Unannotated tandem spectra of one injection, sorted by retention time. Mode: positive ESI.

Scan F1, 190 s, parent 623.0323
mz,intensity
289.9421,6
331.9549,7
351.9565,6
393.9702,22
413.9779,13
415.9728,13
455.9883,18
457.9808,6
475.9930,21
477.9904,36
540.0067,100
541.0098,13
558.0159,28
623.0322,91

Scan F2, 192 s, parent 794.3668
mz,intensity
127.0851,9
155.0797,24
268.1283,13
325.1500,16
373.1724,9
422.1992,18
470.2230,72
471.2285,12
498.2196,8
592.2755,10
640.2962,15
641.2925,8
737.3494,11
794.3669,100

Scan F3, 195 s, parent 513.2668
mz,intensity
110.0707,23
127.0848,54
129.0999,24
155.0804,100
203.1007,69
215.1381,43
226.1543,21
231.1243,17
236.1390,18
244.1280,34
260.1231,46
311.1683,18
385.2069,19
513.2657,22

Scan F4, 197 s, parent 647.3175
mz,intensity
227.1125,6
229.1543,11
244.1381,15
255.1079,9
272.1343,14
355.1743,5
470.2353,11
556.2966,6
566.2935,14
567.2978,4
583.3185,100
584.3227,27
585.3254,4
647.3183,71

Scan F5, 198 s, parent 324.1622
mz,intensity
112.0857,4
178.0887,6
183.1479,7
200.1497,10
210.0886,8
213.0856,8
229.1537,10
254.1242,4
255.1078,6
269.1598,5
271.1508,6
272.1341,100
273.1375,12
292.1626,4

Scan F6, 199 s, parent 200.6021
mz,intensity
103.0524,23
110.0696,95
111.0726,5
120.0797,100
121.0841,10
131.0475,2
138.0655,5
156.0717,3
162.1014,17
163.1036,2
166.0591,4
170.0578,3

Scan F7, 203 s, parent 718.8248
mz,intensity
155.0802,9
171.0754,28
244.1284,27
300.1185,42
414.1984,17
415.1454,17
428.1764,12
511.2476,23
628.2665,10
654.7973,100
655.2965,69
655.7941,28
681.3225,19
718.8231,54

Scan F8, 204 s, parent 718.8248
mz,intensity
171.0755,17
244.1284,25
300.1188,28
414.1951,13
415.1439,14
428.1774,12
511.2500,20
654.7944,100
655.2974,69
655.7994,28
681.3213,15
715.8578,14
716.3659,14
718.8234,63

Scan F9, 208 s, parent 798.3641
mz,intensity
155.0801,10
244.1295,7
268.1290,9
284.1244,7
357.1780,14
424.1828,8
442.1953,12
454.2280,100
455.2312,23
511.2499,26
512.2525,7
594.2498,7
612.2649,16
798.3632,56

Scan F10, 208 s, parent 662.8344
mz,intensity
129.0995,23
155.0798,27
171.0739,33
175.1157,16
187.1099,26
244.1289,57
357.1779,15
414.1983,37
415.1979,21
454.2251,26
624.2982,22
660.3043,26
661.3135,17
662.8314,100

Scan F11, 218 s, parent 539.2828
mz,intensity
127.0851,100
155.0803,94
171.0755,15
215.1380,96
216.1409,10
250.1186,16
268.1281,30
272.1596,17
325.1505,29
385.2082,56
386.2114,12
482.2605,37
483.2647,10
539.2859,77

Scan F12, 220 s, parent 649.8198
mz,intensity
155.0802,6
217.1175,31
285.1014,8
314.1700,100
315.1731,18
363.1771,6
388.1698,13
388.6688,8
413.1607,10
446.1882,7
493.2376,12
493.7374,6
573.3138,7
649.8234,16

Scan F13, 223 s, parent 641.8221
mz,intensity
217.1174,34
235.1185,6
269.1057,18
314.1701,100
315.1726,16
363.1761,10
380.1711,16
380.6726,6
397.1645,15
471.2404,6
485.2397,12
485.7406,6
573.3153,8
641.8220,23

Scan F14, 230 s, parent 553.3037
mz,intensity
143.0800,15
155.0806,29
171.0753,40
183.1477,40
217.1173,20
314.1701,39
353.2168,32
381.2128,16
411.7267,48
412.2280,21
496.7613,100
497.2632,59
497.7650,18
553.3038,82

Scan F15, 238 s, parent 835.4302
mz,intensity
155.0799,12
244.1283,12
268.1284,7
357.1759,15
451.2647,7
454.2285,96
455.2321,22
479.2602,15
511.2498,61
512.2537,16
568.2719,8
649.3303,10
721.3880,10
835.4305,100

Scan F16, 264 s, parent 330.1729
mz,intensity
120.0788,20
130.0488,7
141.1004,16
143.1166,21
148.0592,15
169.0960,22
171.1119,27
194.1259,9
217.1328,99
218.1358,14
227.1023,18
245.1131,100
246.1178,12
268.1649,24

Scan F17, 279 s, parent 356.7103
mz,intensity
141.1013,15
153.1009,17
155.1037,12
180.0759,12
181.0955,15
183.1229,25
197.1025,13
212.1498,13
217.1329,19
223.1179,28
229.1537,87
240.1447,100
241.1467,11
337.1978,20

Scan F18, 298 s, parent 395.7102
mz,intensity
120.0788,41
136.0744,79
155.0797,48
217.1324,100
229.1537,94
233.1282,62
245.1271,99
246.1300,18
261.1227,82
262.1262,18
286.1743,15
290.1491,21
302.1481,23
318.1432,31

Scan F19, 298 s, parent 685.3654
mz,intensity
183.1469,5
211.1423,4
217.1319,5
229.1537,60
230.1130,4
230.1560,6
250.1171,5
265.1289,8
293.1241,10
369.1908,5
412.1964,4
572.2812,14
573.2845,4
685.3664,100

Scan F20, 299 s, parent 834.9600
mz,intensity
136.0741,31
229.1534,100
230.1128,25
244.1283,20
292.1277,79
377.1805,65
421.1701,69
428.2108,28
624.8785,27
625.3785,22
730.3752,24
790.4128,24
831.4581,23
834.9617,64

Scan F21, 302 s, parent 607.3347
mz,intensity
136.0741,7
183.1471,7
185.1636,11
213.0857,11
213.1590,12
217.1324,6
230.1124,100
231.1154,11
245.1274,7
252.1333,6
337.2225,22
365.2171,18
399.2023,5
594.3248,7

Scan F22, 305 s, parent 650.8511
mz,intensity
173.1273,9
183.1483,5
201.1223,27
213.0861,9
230.1127,100
231.1147,11
245.1280,5
252.1328,5
300.1902,22
301.1938,6
337.2216,19
365.2167,18
594.3247,11
609.3373,10

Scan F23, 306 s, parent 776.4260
mz,intensity
230.1132,14
245.1123,100
246.1157,13
279.0893,11
296.1971,8
331.1606,9
351.2011,9
395.2659,6
583.3234,27
584.3281,9
626.3500,11
707.4086,12
725.4194,30
726.4216,12

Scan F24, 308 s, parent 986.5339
mz,intensity
245.1267,7
337.2225,22
360.1913,7
365.2175,48
366.2203,10
383.2275,7
480.2812,100
481.2847,26
609.3400,11
627.3503,7
724.4032,34
725.4065,15
871.4722,10
986.5353,52

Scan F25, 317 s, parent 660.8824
mz,intensity
169.1323,8
197.1271,18
199.1064,17
227.1014,41
229.1165,11
247.1276,7
296.1953,28
342.1798,10
344.1803,100
345.1835,17
395.2637,16
455.2634,13
583.3227,28
584.3267,10

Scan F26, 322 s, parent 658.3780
mz,intensity
215.1377,11
245.1123,100
246.1155,13
332.1436,16
342.1794,17
344.1823,10
427.2687,7
455.2653,18
472.2900,8
583.3240,36
584.3256,13
638.3495,8
655.3881,13
656.3904,7

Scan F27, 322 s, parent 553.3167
mz,intensity
211.1421,5
215.1380,100
216.1406,13
226.1545,31
227.1561,5
229.1540,10
254.1502,14
290.1179,5
308.1942,13
316.1861,8
326.2063,8
391.2322,11
409.2437,9
537.3029,9

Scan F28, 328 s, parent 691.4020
mz,intensity
155.0801,14
215.1382,100
216.1412,11
227.1024,16
272.1596,66
280.1648,19
308.1599,11
344.1811,35
385.2435,23
393.2488,38
421.2431,36
478.2659,69
479.2688,16
583.3237,28

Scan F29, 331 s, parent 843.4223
mz,intensity
169.1336,1
215.1373,3
229.1527,3
230.1121,2
244.1265,1
245.1137,3
437.2001,2
438.2041,2
504.2758,1
603.3472,6
604.3491,2
744.3556,6
745.3600,2
843.4233,100

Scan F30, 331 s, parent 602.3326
mz,intensity
130.0631,6
136.0748,7
183.1489,8
211.1441,5
217.1320,18
218.1352,3
229.1537,100
230.1564,12
231.0963,6
244.1307,4
245.1251,12
266.1500,4
376.2211,5
473.2772,7

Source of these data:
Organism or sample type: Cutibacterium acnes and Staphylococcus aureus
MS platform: maXis
This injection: method: C18 reversed phase, ESI positive, maXis Q-TOF; strain: KPA171202 and JE2; treatment: coculture; medium: BHI liquid medium; material: culture supernatant XAD16 extract; setting: anaerobic culture
Title: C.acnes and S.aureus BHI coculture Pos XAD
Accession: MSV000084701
